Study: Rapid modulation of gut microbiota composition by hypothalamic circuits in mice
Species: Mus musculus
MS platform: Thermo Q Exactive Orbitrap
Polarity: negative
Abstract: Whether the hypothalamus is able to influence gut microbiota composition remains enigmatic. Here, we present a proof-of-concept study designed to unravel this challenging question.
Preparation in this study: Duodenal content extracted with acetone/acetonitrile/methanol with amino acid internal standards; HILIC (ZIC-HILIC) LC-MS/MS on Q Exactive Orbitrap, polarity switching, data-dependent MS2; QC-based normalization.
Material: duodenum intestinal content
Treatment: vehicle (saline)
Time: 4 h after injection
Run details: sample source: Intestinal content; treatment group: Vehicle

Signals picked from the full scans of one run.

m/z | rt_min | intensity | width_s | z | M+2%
451.215 | 8.90 | 8.5e5 | 13 | - | -
244.067 | 8.90 | 8.0e5 | 20 | - | -
245.007 | 8.90 | 2.7e5 | 20 | - | -
454.267 | 8.90 | 2.5e5 | 23 | - | -
508.253 | 8.90 | 2.5e5 | 13 | - | -
210.984 | 8.90 | 2.0e5 | 122 | - | -
425.163 | 8.90 | 1.9e5 | 13 | - | -
472.277 | 8.90 | 1.9e5 | 16 | - | -
389.187 | 8.90 | 1.8e5 | 13 | - | -
182.998 | 8.90 | 1.6e5 | 42 | - | -
174.047 | 8.90 | 1.5e5 | 20 | - | -
132.955 | 8.90 | 1.3e5 | 49 | - | -
445.230 | 8.90 | 1.0e5 | 16 | - | -
247.004 | 8.90 | 9.6e4 | 16 | - | -
103.041 | 8.90 | 8.7e4 | 52 | - | -
226.013 | 8.90 | 6.8e4 | 29 | - | -
68.994 | 8.90 | 5.5e4 | 94 | - | -
193.072 | 8.90 | 4.9e4 | 29 | - | -
357.089 | 8.95 | 5.6e5 | 23 | 1 | -
90.981 | 8.95 | 2.9e5 | 20 | - | -
473.261 | 8.95 | 1.7e5 | 16 | - | -
187.110 | 8.95 | 1.3e5 | 20 | - | -
228.010 | 8.95 | 1.2e5 | 26 | - | -
204.031 | 8.95 | 8.0e4 | 26 | - | -
175.073 | 8.95 | 5.0e4 | 26 | - | -
227.023 | 8.95 | 4.9e4 | 23 | - | -
289.069 | 9.01 | 3.1e5 | 13 | - | -
330.167 | 9.01 | 3.0e5 | 13 | - | -
411.148 | 9.01 | 2.4e5 | 13 | - | -
362.139 | 9.01 | 2.2e5 | 13 | - | -
381.214 | 9.01 | 2.1e5 | 26 | - | -
375.171 | 9.01 | 1.7e5 | 20 | - | -
417.191 | 9.01 | 8.9e4 | 16 | - | -
344.202 | 9.01 | 4.9e4 | 23 | - | -
183.005 | 9.01 | 4.6e4 | 36 | - | -
464.228 | 9.06 | 7.0e5 | 16 | 1 | -
431.251 | 9.06 | 4.9e5 | 16 | - | -
467.228 | 9.06 | 4.4e5 | 16 | - | -
558.296 | 9.06 | 1.9e5 | 23 | - | -
469.224 | 9.06 | 1.3e5 | 16 | - | -
